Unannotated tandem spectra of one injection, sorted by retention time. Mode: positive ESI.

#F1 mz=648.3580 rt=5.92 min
135.0966:86 244.1317:999 245.1374:195 247.0046:86 316.1750:131 349.1774:72 377.8449:76 405.2211:309 406.2247:80 470.2426:71 482.2607:84 570.0869:75 582.3137:203 583.3247:99

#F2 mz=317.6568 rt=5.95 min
135.0532:590 168.1427:472 173.0427:509 196.1365:981 224.0569:500 236.0984:518 237.0871:554 239.1573:445 240.0662:481 255.1090:436 265.0817:436 288.1185:472 300.1409:954 315.2211:999

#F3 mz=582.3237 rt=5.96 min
196.1331:23 249.1198:40 263.1370:15 349.1730:133 350.1754:37 363.1916:15 369.1786:60 370.1824:22 383.1945:15 387.1873:30 388.1900:14 462.2550:29 469.2318:37 582.3159:999

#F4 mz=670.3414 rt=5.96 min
134.1343:108 216.1439:154 238.1040:511 239.1130:109 244.1350:188 280.9344:111 338.1568:641 339.1638:174 355.1616:999 356.1757:183 569.2952:328 570.2758:300 571.2841:151 582.3252:278

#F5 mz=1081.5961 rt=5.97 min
168.0886:41 235.1240:39 244.1290:43 402.1687:38 434.2535:37 483.2584:38 504.2534:106 522.2593:834 523.2647:330 524.2549:301 525.2653:139 582.3140:999 583.3181:425 584.3260:87

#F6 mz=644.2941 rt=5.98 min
240.2976:54 243.1290:67 244.1329:999 245.1370:79 253.1644:64 265.0876:74 281.0833:54 283.0948:125 405.2220:347 478.2339:89 479.2247:59 497.2429:55 583.3171:62 644.2855:306

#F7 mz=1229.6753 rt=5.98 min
448.0848:24 484.2433:22 485.3433:23 582.3149:188 583.3145:41 644.2696:24 670.3320:999 670.4825:29 671.3334:497 672.3401:153 672.4851:29 673.3301:80 674.4307:24 694.3933:26

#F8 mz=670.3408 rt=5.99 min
134.0935:30 238.1036:31 239.1032:31 244.1343:39 338.1560:119 339.1532:29 355.1624:139 356.1666:44 410.1708:28 569.2820:54 570.2838:87 582.3125:38 638.2989:26 670.3312:999

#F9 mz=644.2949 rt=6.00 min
196.1325:138 244.1321:999 245.1344:124 265.0848:196 266.0927:110 283.0944:215 297.1190:110 301.1086:139 385.1387:93 405.2200:477 478.2134:138 496.2396:96 526.2208:100 582.3154:100

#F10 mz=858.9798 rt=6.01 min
196.1300:56 449.2184:42 519.7967:39 572.3130:64 579.3047:999 579.8089:377 580.3121:238 580.7488:39 580.8032:142 582.0773:45 582.3120:238 582.4376:43 583.3166:103 858.9676:141

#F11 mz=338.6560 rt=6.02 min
168.1375:553 196.1316:959 216.1584:384 255.1010:518 273.1150:357 274.1108:379 283.1000:446 291.1262:401 300.1464:870 317.6549:999 318.1545:419 320.1562:736 320.6565:473 329.1599:459

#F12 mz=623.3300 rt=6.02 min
131.0472:74 196.1313:105 216.1701:76 343.6597:82 433.2693:76 469.2161:113 484.2210:96 500.2184:76 560.3509:81 579.8035:85 582.3137:999 583.3156:344 597.5252:84 621.0515:86

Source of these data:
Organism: Cyanobacteria
MS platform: maXis
Study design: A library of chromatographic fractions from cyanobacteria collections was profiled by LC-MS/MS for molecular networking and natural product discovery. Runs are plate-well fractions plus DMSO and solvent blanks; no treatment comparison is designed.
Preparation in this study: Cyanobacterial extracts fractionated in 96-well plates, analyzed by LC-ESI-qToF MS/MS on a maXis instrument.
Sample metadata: method: LC-ESI-qToF MS/MS, maXis
Dataset: Cyanobacteria
Accession: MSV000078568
